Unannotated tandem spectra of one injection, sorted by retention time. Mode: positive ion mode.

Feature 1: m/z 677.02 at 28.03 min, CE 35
Peak m/z | norm. int.
:--- | :---
324.51 | 0.11
394.59 | 0.14
423.08 | 0.41
424.79 | 0.60
520.00 | 1.00
635.47 | 0.11
656.68 | 0.49
660.58 | 0.89

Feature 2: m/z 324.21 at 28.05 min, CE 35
Peak m/z | norm. int.
:--- | :---
268.12 | 1.00

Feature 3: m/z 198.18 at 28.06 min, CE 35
Peak m/z | norm. int.
:--- | :---
66.80 | 0.24
68.91 | 0.43
70.84 | 0.19
71.90 | 0.17
78.87 | 0.26
80.84 | 0.53
82.83 | 1.00
84.92 | 0.07
85.83 | 0.11
92.84 | 0.36
94.85 | 0.60
96.96 | 0.94
99.00 | 0.06
99.96 | 0.43
104.78 | 0.10
105.87 | 0.09
106.92 | 0.54
108.88 | 0.13
109.91 | 0.07
110.95 | 0.32
114.04 | 0.25
119.84 | 0.06
120.88 | 0.62
122.86 | 0.10
124.28 | 0.19
125.04 | 0.16
128.01 | 0.43
134.97 | 0.20
138.07 | 0.07
139.04 | 0.07
142.06 | 0.06
156.03 | 0.18
156.98 | 0.09
163.13 | 0.17
170.11 | 0.09
180.13 | 0.29

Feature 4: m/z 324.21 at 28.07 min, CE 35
Peak m/z | norm. int.
:--- | :---
268.10 | 0.26
269.08 | 1.00
307.20 | 0.04

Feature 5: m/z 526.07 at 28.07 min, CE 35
Peak m/z | norm. int.
:--- | :---
176.97 | 0.23
197.28 | 0.10
207.13 | 0.06
220.88 | 0.20
303.59 | 0.24
305.78 | 0.09
313.10 | 0.25
317.17 | 0.45
322.85 | 0.08
327.24 | 0.17
341.48 | 0.46
356.45 | 0.21
367.05 | 0.44
385.00 | 0.10
398.50 | 0.06
444.56 | 0.11
464.89 | 0.18
481.28 | 0.64
484.91 | 0.25
507.64 | 1.00
509.12 | 0.78

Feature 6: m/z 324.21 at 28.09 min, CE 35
Peak m/z | norm. int.
:--- | :---
268.14 | 1.00

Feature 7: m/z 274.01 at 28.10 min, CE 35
Peak m/z | norm. int.
:--- | :---
80.79 | 0.11
96.67 | 0.08
121.04 | 0.13
132.81 | 0.11
134.94 | 0.12
136.94 | 0.09
145.15 | 0.08
149.06 | 0.34
157.11 | 0.08
161.08 | 0.07
162.90 | 0.38
164.10 | 0.18
175.04 | 0.33
177.07 | 0.25
178.11 | 0.38
189.17 | 0.23
193.23 | 0.07
203.20 | 0.24
204.45 | 0.12
208.85 | 0.08
215.42 | 0.13
217.30 | 0.59
218.28 | 0.27
228.10 | 0.07
229.08 | 0.14
230.00 | 0.11
230.99 | 0.08
232.76 | 0.55
237.06 | 0.10
237.91 | 0.07
243.93 | 0.06
245.17 | 0.09
246.07 | 0.31
255.11 | 0.29
256.09 | 1.00
274.00 | 0.16

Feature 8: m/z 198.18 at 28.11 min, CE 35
Peak m/z | norm. int.
:--- | :---
66.87 | 0.16
68.89 | 0.52
70.98 | 0.09
71.82 | 0.13
78.88 | 0.20
80.86 | 0.35
82.93 | 0.91
84.83 | 0.08
85.92 | 0.18
92.94 | 0.42
94.83 | 0.54
96.85 | 1.00
99.96 | 0.42
104.91 | 0.10
106.20 | 0.08
107.00 | 0.55
108.91 | 0.14
109.92 | 0.08
110.90 | 0.20
114.01 | 0.28
121.00 | 0.48
123.25 | 0.05
123.96 | 0.08
124.96 | 0.15
128.08 | 0.47
135.03 | 0.12
138.20 | 0.06
139.04 | 0.09
141.90 | 0.05
156.15 | 0.25
156.99 | 0.12
163.14 | 0.17
180.03 | 0.34
181.14 | 0.04

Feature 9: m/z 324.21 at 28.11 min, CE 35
Peak m/z | norm. int.
:--- | :---
268.18 | 0.37
269.13 | 1.00
307.11 | 0.04

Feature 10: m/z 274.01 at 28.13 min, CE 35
Peak m/z | norm. int.
:--- | :---
86.99 | 0.28
95.12 | 0.23
96.26 | 0.09
104.97 | 0.17
108.95 | 0.08
120.99 | 0.33
122.87 | 0.10
135.08 | 0.49
136.98 | 0.09
149.08 | 0.26
159.08 | 0.16
161.05 | 0.13
163.07 | 1.00
175.12 | 0.14
177.13 | 0.24
189.12 | 0.54
190.14 | 0.16
199.11 | 0.13
201.24 | 0.11
202.21 | 0.19
215.09 | 0.17
217.13 | 0.83
217.97 | 0.35
227.85 | 0.35
229.10 | 0.21
231.15 | 0.10
232.75 | 0.64
243.06 | 0.09
243.74 | 0.09
245.02 | 0.15
250.91 | 0.18
255.44 | 0.29
256.17 | 0.43
257.09 | 0.70
271.97 | 0.24
273.74 | 0.12

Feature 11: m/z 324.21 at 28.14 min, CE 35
Peak m/z | norm. int.
:--- | :---
268.10 | 0.21
269.19 | 1.00
283.83 | 0.04
307.21 | 0.04

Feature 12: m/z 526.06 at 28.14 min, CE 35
Peak m/z | norm. int.
:--- | :---
177.14 | 0.25
200.03 | 0.19
221.01 | 0.26
234.85 | 0.15
239.09 | 0.09
243.20 | 0.10
253.29 | 0.41
283.30 | 0.18
301.61 | 0.25
304.89 | 0.17
307.08 | 0.54
309.15 | 0.32
314.24 | 0.16
323.02 | 0.54
327.02 | 0.48
328.15 | 0.11
344.93 | 0.15
351.41 | 0.40
367.47 | 0.42
385.33 | 0.68
403.56 | 0.51
437.59 | 0.27
456.36 | 0.17
467.06 | 0.17
481.07 | 0.23
484.92 | 0.37
489.99 | 0.11
499.62 | 0.19
507.97 | 0.39
509.15 | 1.00
525.82 | 0.31

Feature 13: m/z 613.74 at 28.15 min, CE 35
Peak m/z | norm. int.
:--- | :---
220.96 | 0.11
285.88 | 0.12
304.97 | 0.14
306.60 | 0.15
307.45 | 1.00
349.29 | 0.32
352.25 | 0.05
355.19 | 0.06
415.41 | 0.19
455.25 | 0.34
473.17 | 0.06
569.64 | 0.05
572.77 | 0.11
585.89 | 0.12
595.46 | 0.43
600.65 | 0.14
604.32 | 0.06

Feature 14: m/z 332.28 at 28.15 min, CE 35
Peak m/z | norm. int.
:--- | :---
129.99 | 0.06
147.05 | 0.08
207.35 | 0.05
214.93 | 0.06
235.25 | 0.06
262.06 | 0.05
269.23 | 0.08
274.84 | 0.05
290.05 | 0.16
291.06 | 0.35
291.95 | 0.08
308.88 | 0.08
313.90 | 1.00
314.94 | 0.05
316.84 | 0.14
332.51 | 0.08

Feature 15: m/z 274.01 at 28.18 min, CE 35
Peak m/z | norm. int.
:--- | :---
80.95 | 0.08
94.95 | 0.20
108.92 | 0.08
120.94 | 0.20
134.98 | 0.13
142.78 | 0.08
148.99 | 0.79
150.89 | 0.13
155.03 | 0.10
163.18 | 0.95
172.97 | 0.14
174.14 | 0.07
175.25 | 0.09
177.06 | 0.13
178.09 | 0.20
189.14 | 0.47
191.13 | 0.11
193.87 | 0.07
201.16 | 0.07
202.48 | 0.20
203.37 | 0.08
204.13 | 0.20
214.27 | 0.12
217.14 | 0.63
219.98 | 0.06
227.96 | 0.17
230.16 | 0.09
231.14 | 0.30
232.78 | 0.44
242.14 | 0.10
243.61 | 0.09
245.31 | 0.14
246.07 | 0.19
255.77 | 1.00
256.82 | 0.15
274.25 | 0.08

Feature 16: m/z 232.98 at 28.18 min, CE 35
Peak m/z | norm. int.
:--- | :---
191.76 | 1.00
209.79 | 0.14
217.97 | 0.11

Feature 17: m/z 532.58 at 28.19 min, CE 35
Peak m/z | norm. int.
:--- | :---
280.32 | 0.05
282.31 | 1.00
283.39 | 0.25
440.19 | 0.04
445.09 | 0.13
448.47 | 0.18
452.62 | 0.08
473.92 | 0.06
486.48 | 0.06
504.33 | 0.06
515.15 | 0.34

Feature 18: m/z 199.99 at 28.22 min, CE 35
Peak m/z | norm. int.
:--- | :---
158.89 | 1.00
181.92 | 0.09

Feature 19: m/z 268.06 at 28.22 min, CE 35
Peak m/z | norm. int.
:--- | :---
109.18 | 0.12
122.06 | 0.05
122.88 | 0.04
135.96 | 0.10
153.05 | 0.06
162.99 | 0.04
195.25 | 0.14
195.98 | 0.16
202.93 | 0.06
205.46 | 0.12
206.41 | 0.07
212.07 | 0.69
213.21 | 0.05
223.06 | 0.16
224.00 | 0.20
226.08 | 0.15
226.94 | 1.00
235.96 | 0.08
239.44 | 0.05
240.56 | 0.10
245.10 | 0.15
247.22 | 0.06
249.90 | 0.82
250.86 | 0.07
258.77 | 0.12
268.12 | 0.06

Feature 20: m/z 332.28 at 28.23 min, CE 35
Peak m/z | norm. int.
:--- | :---
158.82 | 0.04
188.09 | 0.05
256.11 | 0.06
286.01 | 0.04
287.07 | 0.09
290.08 | 0.09
290.85 | 0.39
304.23 | 0.06
313.95 | 1.00
314.91 | 0.04
317.01 | 0.06

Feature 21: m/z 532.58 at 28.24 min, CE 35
Peak m/z | norm. int.
:--- | :---
280.04 | 0.19
282.40 | 1.00
283.31 | 0.21
292.11 | 0.07
378.37 | 0.14
395.13 | 0.15
474.35 | 0.05
485.66 | 0.06
487.31 | 0.11
490.49 | 0.05
491.76 | 0.07
510.30 | 0.06
511.82 | 0.14
514.42 | 0.21
521.66 | 0.08
532.75 | 0.26

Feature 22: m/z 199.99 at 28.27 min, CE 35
Peak m/z | norm. int.
:--- | :---
97.92 | 0.04
158.83 | 1.00
182.00 | 0.10

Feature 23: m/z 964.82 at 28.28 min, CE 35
Peak m/z | norm. int.
:--- | :---
710.38 | 0.49
712.11 | 0.60
928.68 | 0.33
964.77 | 1.00

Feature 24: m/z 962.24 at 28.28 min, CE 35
Peak m/z | norm. int.
:--- | :---
827.92 | 0.74
903.71 | 0.50
915.78 | 0.54
917.08 | 1.00
944.83 | 0.50

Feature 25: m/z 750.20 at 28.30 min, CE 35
Peak m/z | norm. int.
:--- | :---
505.87 | 0.13
531.85 | 0.10
552.33 | 0.10
620.10 | 0.09
633.44 | 0.19
695.70 | 0.14
704.76 | 0.33
731.49 | 0.19
750.25 | 1.00

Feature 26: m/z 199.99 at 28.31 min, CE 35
Peak m/z | norm. int.
:--- | :---
158.79 | 1.00
181.88 | 0.09

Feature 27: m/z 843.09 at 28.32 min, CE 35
Peak m/z | norm. int.
:--- | :---
599.78 | 0.92
667.48 | 0.79
797.63 | 0.44
824.31 | 1.00

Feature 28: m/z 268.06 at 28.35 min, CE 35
Peak m/z | norm. int.
:--- | :---
108.85 | 0.05
119.95 | 0.05
125.05 | 0.05
141.78 | 0.04
145.13 | 0.05
150.97 | 0.05
151.93 | 0.05
155.95 | 0.07
171.20 | 0.07
181.92 | 0.05
183.11 | 0.11
196.16 | 0.09
211.46 | 0.30
212.09 | 0.79
222.22 | 0.13
223.13 | 0.05
226.25 | 0.10
226.91 | 1.00
232.52 | 0.14
236.19 | 0.06
236.99 | 0.06
240.14 | 0.06
244.92 | 0.12
247.39 | 0.11
249.96 | 0.92
252.24 | 0.11
258.69 | 0.17
268.43 | 0.18

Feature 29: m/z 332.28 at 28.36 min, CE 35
Peak m/z | norm. int.
:--- | :---
98.80 | 0.12
122.99 | 0.06
170.77 | 0.14
199.38 | 0.05
221.46 | 0.11
235.20 | 0.04
247.21 | 0.07
250.87 | 0.04
255.43 | 0.07
273.08 | 0.05
290.15 | 0.04
290.92 | 0.32
291.87 | 0.07
296.49 | 0.05
302.93 | 0.04
304.09 | 0.06
309.72 | 0.10
313.88 | 1.00
315.19 | 0.07
317.03 | 0.11
317.76 | 0.04
321.55 | 0.12

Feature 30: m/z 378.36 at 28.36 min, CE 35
Peak m/z | norm. int.
:--- | :---
288.94 | 0.05
307.46 | 0.04
333.01 | 1.00
337.04 | 0.11
359.71 | 0.07
360.54 | 0.08
361.25 | 0.11

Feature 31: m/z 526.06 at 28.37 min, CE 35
Peak m/z | norm. int.
:--- | :---
177.12 | 0.29
205.16 | 0.12
233.50 | 0.23
237.30 | 0.08
283.28 | 0.36
323.14 | 0.08
327.19 | 0.26
341.46 | 0.11
357.26 | 0.14
367.03 | 0.33
385.22 | 0.75
385.86 | 0.07
395.58 | 0.32
404.06 | 0.32
406.39 | 0.15
470.59 | 0.24
480.72 | 0.19
484.77 | 0.12
505.28 | 0.12
507.63 | 0.10
509.17 | 1.00
525.82 | 0.10

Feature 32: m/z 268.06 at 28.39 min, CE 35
Peak m/z | norm. int.
:--- | :---
97.06 | 0.15
118.88 | 0.05
124.10 | 0.08
135.00 | 0.05
136.05 | 0.16
137.04 | 0.08
141.84 | 0.05
143.04 | 0.09
144.11 | 0.07
164.74 | 0.06
171.08 | 0.06
181.89 | 0.14
183.06 | 0.09
184.18 | 0.08
193.90 | 0.05
195.36 | 0.07
196.04 | 0.10
196.97 | 0.06
209.09 | 0.06
211.98 | 0.89
221.91 | 0.06
223.03 | 0.27
225.19 | 0.08
226.25 | 0.19
226.92 | 1.00
227.91 | 0.05
231.94 | 0.05
235.97 | 0.13
239.13 | 0.08
240.43 | 0.23
244.78 | 0.23
249.47 | 0.07
250.10 | 0.84
251.11 | 0.17
251.93 | 0.06
252.83 | 0.32

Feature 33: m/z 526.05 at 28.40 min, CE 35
Peak m/z | norm. int.
:--- | :---
159.77 | 0.16
177.01 | 0.37
198.91 | 0.13
225.27 | 0.32
243.02 | 0.17
283.03 | 0.19
309.02 | 0.13
327.17 | 1.00
341.00 | 0.16
367.10 | 0.33
369.25 | 0.13
385.04 | 0.91
394.81 | 0.31
396.12 | 0.23
400.89 | 0.25
404.15 | 0.18
437.20 | 0.10
441.53 | 0.07
472.20 | 0.14
479.07 | 0.25
480.21 | 0.16
483.18 | 0.13
484.54 | 0.51
487.37 | 0.12
489.74 | 0.42
496.71 | 0.06
498.85 | 0.10
508.03 | 0.57
508.98 | 0.61
525.85 | 0.12

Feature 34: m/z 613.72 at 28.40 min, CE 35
Peak m/z | norm. int.
:--- | :---
239.06 | 0.16
305.37 | 0.09
307.05 | 1.00
308.68 | 0.06
333.55 | 0.06
349.23 | 0.26
355.21 | 0.09
371.44 | 0.06
409.40 | 0.27
415.28 | 0.12
455.28 | 0.21
473.32 | 0.15
484.18 | 0.07
496.37 | 0.34
570.11 | 0.05
571.09 | 0.24
572.43 | 0.07
577.01 | 0.09
580.46 | 0.13
588.62 | 0.22
595.52 | 0.35

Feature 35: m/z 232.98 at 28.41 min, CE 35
Peak m/z | norm. int.
:--- | :---
191.86 | 1.00
209.84 | 0.12
215.08 | 0.05
217.86 | 0.10

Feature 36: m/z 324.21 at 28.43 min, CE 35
Peak m/z | norm. int.
:--- | :---
268.14 | 1.00

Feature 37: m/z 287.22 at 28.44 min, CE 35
Peak m/z | norm. int.
:--- | :---
94.98 | 0.05
108.97 | 0.11
110.80 | 0.06
123.06 | 0.06
124.86 | 0.07
145.08 | 0.06
148.92 | 0.15
157.22 | 0.07
159.18 | 0.08
160.94 | 0.08
162.97 | 0.15
173.22 | 0.20
174.44 | 0.09
175.06 | 0.25
176.73 | 0.14
191.25 | 0.10
197.01 | 0.06
199.05 | 0.46
203.11 | 0.10
213.04 | 0.06
217.16 | 0.11
224.99 | 0.21
227.05 | 0.10
231.04 | 0.19
241.09 | 0.06
241.97 | 0.07
243.09 | 0.05
245.65 | 0.49
250.89 | 0.20
255.31 | 0.10
259.16 | 0.30
267.32 | 0.09
269.05 | 1.00
270.35 | 0.08
271.05 | 0.10
286.97 | 0.05

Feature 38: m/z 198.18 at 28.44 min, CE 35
Peak m/z | norm. int.
:--- | :---
66.88 | 0.13
68.82 | 0.43
70.88 | 0.10
71.95 | 0.16
78.81 | 0.15
80.86 | 0.46
82.87 | 1.00
85.14 | 0.09
85.84 | 0.14
90.95 | 0.07
92.92 | 0.33
94.92 | 0.40
96.93 | 0.88
99.94 | 0.23
104.92 | 0.07
105.87 | 0.06
106.91 | 0.48
109.06 | 0.10
110.19 | 0.08
110.98 | 0.26
113.92 | 0.36
120.92 | 0.40
125.03 | 0.28
127.98 | 0.29
134.99 | 0.09
139.03 | 0.12
142.14 | 0.06
156.15 | 0.17
156.98 | 0.09
163.05 | 0.18
180.10 | 0.25

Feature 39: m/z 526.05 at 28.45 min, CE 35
Peak m/z | norm. int.
:--- | :---
177.05 | 0.10
199.28 | 0.14
211.25 | 0.22
220.96 | 0.12
222.24 | 0.06
236.68 | 0.20
283.26 | 0.33
314.90 | 0.05
323.13 | 0.10
327.17 | 0.53
341.13 | 0.17
366.96 | 1.00
385.27 | 0.75
388.38 | 0.30
394.72 | 0.22
399.94 | 0.09
403.90 | 0.05
410.47 | 0.12
437.32 | 0.18
465.92 | 0.15
473.97 | 0.05
479.14 | 0.11
480.21 | 0.21
484.84 | 0.12
489.53 | 0.29
497.54 | 0.06
500.35 | 0.19
502.93 | 0.16
507.63 | 0.09
508.60 | 0.08
509.42 | 0.26
517.14 | 0.10

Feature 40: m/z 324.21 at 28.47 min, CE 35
Peak m/z | norm. int.
:--- | :---
268.10 | 1.00

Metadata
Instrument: LTQ-FT (Thermo Fisher Scientific)
This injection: a blank or control run
Data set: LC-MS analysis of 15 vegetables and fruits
